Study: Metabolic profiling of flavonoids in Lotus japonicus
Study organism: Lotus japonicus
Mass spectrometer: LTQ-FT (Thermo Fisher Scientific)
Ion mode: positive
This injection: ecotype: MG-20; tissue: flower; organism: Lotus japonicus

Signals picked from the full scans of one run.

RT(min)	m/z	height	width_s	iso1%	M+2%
0.31	271.185	2.1e4	27	-	-
0.44	250.209	1.4e4	60	-	-
0.44	563.345	8.0e3	113	-	-
0.44	295.267	6.6e3	117	-	-
0.44	224.734	3.5e3	45	-	-
0.56	1124.786	5.8e3	41	-	-
0.56	375.234	5.6e3	56	-	-
0.62	235.180	3.5e4	49	-	-
0.62	609.259	6.6e3	48	-	-
0.62	367.564	4.8e3	64	-	-
0.68	559.857	3.2e3	22	-	-
0.74	267.236	1.2e4	79	-	-
0.74	304.647	4.1e3	64	-	-
0.81	377.037	4.4e3	33	-	-
0.81	378.046	2.8e3	26	-	-
0.87	1123.797	5.6e3	90	-	-
0.87	270.305	3.6e3	30	-	-
0.87	562.366	3.2e3	26	-	-
0.93	541.282	6.2e3	64	-	-
0.93	1102.629	5.9e3	64	-	-
0.93	810.376	4.7e3	41	-	-
0.99	1119.685	1.2e4	80	-	-
1.06	367.229	5.4e3	138	-	-
1.06	563.351	3.7e3	52	-	-
1.12	379.033	4.0e3	30	-	-
1.18	294.264	3.6e4	75	-	-
1.18	405.459	1.5e4	238	-	-
1.18	1146.708	5.6e3	38	-	-
1.18	560.367	4.7e3	68	-	-
1.25	224.186	1.3e4	79	-	-
1.25	229.141	8.6e3	19	-	-
1.25	252.217	6.3e3	76	-	-
1.25	609.258	6.2e3	23	-	-
1.25	224.735	4.2e3	53	-	-
1.31	559.355	4.8e3	34	86	-
1.37	380.028	7.7e3	42	-	-
1.50	562.836	1.0e4	80	-	-
1.50	270.139	5.2e3	135	-	-
1.56	281.172	5.3e3	179	-	-
1.56	308.001	5.1e3	38	-	-
1.63	260.113	5.4e3	41	-	-
1.63	270.304	3.2e3	34	-	-
1.69	609.259	6.0e3	27	-	-
1.75	224.186	1.2e4	23	-	-
1.82	235.180	3.3e4	45	-	-
1.82	613.321	1.4e4	80	-	-
1.82	375.226	5.2e3	83	-	-
1.82	1147.712	4.3e3	30	-	-
1.82	229.142	4.3e3	27	-	-
1.82	375.233	3.9e3	45	-	-
1.88	294.264	4.1e4	34	-	-
1.88	378.030	1.8e4	15	23	-
1.88	559.346	3.6e3	34	-	-
1.94	229.141	7.2e3	41	-	-
1.94	207.159	6.7e3	53	-	-
1.94	1123.805	3.3e3	46	-	-
2.00	250.209	1.3e4	106	-	-
2.00	822.410	5.0e3	62	-	-
2.07	224.186	1.0e4	35	-	-
2.07	391.284	8.8e3	38	-	-
2.20	294.264	3.3e4	115	-	-
2.20	270.141	3.7e3	45	-	-
2.20	551.336	3.7e3	69	-	-
2.26	563.345	4.3e3	55	-	-
2.33	367.570	3.3e3	31	-	-
2.39	270.309	2.9e3	27	-	-
2.52	235.180	2.6e4	58	-	-
2.52	250.209	1.3e4	15	-	-
2.52	552.355	6.1e3	27	-	-
2.52	405.710	5.4e3	66	-	-
2.59	207.159	1.1e4	31	-	-
2.65	1148.762	8.2e3	115	-	-
2.65	309.998	5.0e3	31	-	-
2.65	811.898	3.8e3	35	-	-
2.72	252.217	6.0e3	70	-	-
2.72	380.027	5.6e3	47	-	-
2.78	305.144	2.6e3	27	-	-
2.91	559.355	4.4e3	31	-	-
2.98	812.992	8.6e3	83	-	-
2.98	224.186	8.1e3	39	-	-
3.04	1101.627	5.1e3	112	-	-
3.04	270.139	4.7e3	39	-	-
3.04	367.564	3.0e3	27	-	-
3.24	405.462	8.9e3	31	-	-
3.24	1124.609	6.9e3	56	-	-
3.24	609.259	4.3e3	47	-	-
3.37	816.986	1.6e4	99	-	-
3.37	272.191	7.7e3	100	-	-
3.37	207.159	6.6e3	51	-	-
3.37	405.709	5.4e3	76	-	-
3.37	252.217	5.3e3	60	-	-
3.50	1118.680	9.2e3	53	-	-
3.57	540.947	9.8e3	44	-	-
3.57	367.238	4.1e3	68	-	-
3.63	814.988	1.7e4	122	-	-
3.63	270.141	3.8e3	40	-	-
3.70	271.188	3.5e4	20	-	-
3.70	818.983	8.9e3	138	-	-
3.70	1146.707	3.7e3	36	-	-
3.76	235.180	2.4e4	72	22	-
3.76	1101.627	5.2e3	61	-	-
3.76	1126.643	4.8e3	81	-	-
3.76	551.845	4.3e3	96	-	-
3.83	380.032	2.5e4	80	-	-
3.83	267.236	7.4e3	96	-	-
3.83	367.236	5.6e3	150	-	-
3.83	305.144	5.0e3	73	-	-
3.97	376.033	1.4e4	36	-	-
3.97	207.159	7.0e3	65	-	-
4.04	1102.631	4.4e3	56	-	-
4.17	562.342	3.3e4	57	-	-
4.17	252.217	7.2e3	28	-	-
4.17	380.028	3.2e3	33	-	-
4.24	271.188	3.7e4	49	-	-
4.24	294.264	2.1e4	52	-	-
4.24	374.565	6.8e3	41	-	-
4.24	280.921	4.9e3	88	-	-
4.31	266.233	3.7e4	25	-	-
4.31	552.355	6.4e3	49	-	-
4.31	561.858	3.8e3	49	-	-
4.37	811.396	8.0e3	77	-	-
4.37	207.159	6.0e3	25	-	-
4.37	305.139	3.2e3	45	-	-
4.44	1246.856	3.2e4	17	79	-
4.52	609.257	3.5e3	41	-	-
4.58	224.186	6.8e3	17	-	-
4.65	304.643	7.6e3	52	-	-
4.78	562.336	3.0e4	49	-	-
4.84	315.941	3.9e4	15	-	-
4.90	333.159	2.9e4	29	-	-
4.90	1185.650	2.3e4	34	72	-
4.90	305.142	6.7e3	110	-	-
4.96	562.838	2.3e4	45	-	-
4.96	213.018	2.3e4	26	-	-
4.96	265.013	9.3e3	26	-	-
5.08	299.961	2.9e4	22	-	-
5.08	317.181	2.4e4	29	-	-
5.08	208.039	2.0e4	29	-	-
5.08	301.961	1.9e4	18	-	-
5.14	227.010	1.9e4	15	-	-
5.39	288.165	1.9e4	14	-	-
5.45	458.769	3.1e4	14	-	-
5.57	288.166	1.4e4	18	-	-
5.63	298.069	2.2e4	22	-	-
5.82	258.110	4.2e4	11	-	-
5.94	908.266	1.5e4	12	-	-
5.98	489.193	3.8e4	20	15	-
5.98	723.231	1.3e4	20	-	-
6.02	304.150	8.7e3	32	-	-
6.06	1204.760	3.7e4	14	82	-
6.06	652.230	3.5e4	31	-	-
6.06	1227.393	2.1e4	17	-	-
6.06	814.282	2.0e4	13	-	-
6.06	811.419	1.8e4	64	-	-
6.06	475.166	1.5e4	27	-	-
6.10	740.133	2.6e4	16	-	-
6.10	1189.437	1.6e4	13	-	-
6.10	629.133	1.5e4	20	-	-
6.22	378.035	4.2e4	41	-	-
6.22	569.827	2.9e4	19	78	-
6.22	1140.612	2.6e4	19	-	-
6.22	249.206	1.8e4	23	-	-
6.22	569.817	1.2e4	20	-	-
6.22	304.640	1.1e4	35	-	-
6.28	383.078	3.6e4	36	-	-
6.28	237.589	3.4e4	14	-	-
6.28	432.171	2.2e4	29	-	-
6.28	569.833	1.6e4	30	-	-
6.28	610.219	1.4e4	31	-	-
6.28	476.161	1.4e4	23	-	-
6.28	476.173	1.3e4	18	-	-
6.28	614.182	1.0e4	29	-	-
6.28	377.041	8.9e3	37	-	-
6.34	543.123	1.5e4	25	-	-
6.40	459.183	3.7e4	8	-	-
6.40	527.159	2.3e4	18	-	-
6.40	476.198	1.7e4	18	-	-
6.44	522.203	3.7e4	14	-	-
6.44	799.283	2.6e4	14	-	-
6.44	325.113	2.3e4	18	-	-
6.44	271.567	1.1e4	23	-	-
6.44	237.590	8.5e3	27	-	-
6.44	1047.301	7.7e3	14	-	-
6.48	533.156	4.2e4	21	33	-
6.48	867.284	3.2e4	32	99	-
6.48	416.177	3.1e4	18	-	-
6.48	1046.330	1.9e4	21	104	-
6.48	525.167	1.6e4	21	-	-
6.48	383.084	1.3e4	39	-	-
6.48	702.267	1.2e4	18	-	-
6.48	462.175	6.7e3	18	-	-
6.52	696.225	3.7e4	29	84	-
6.52	1027.385	1.6e4	25	-	-
6.52	237.587	1.4e4	56	-	-
6.52	476.161	1.1e4	14	-	-
6.52	352.108	9.7e3	12	-	-
6.52	610.271	8.7e3	34	-	-
6.52	373.165	6.9e3	13	-	-
6.52	245.089	4.4e3	21	-	-
6.58	821.166	2.1e4	14	-	-
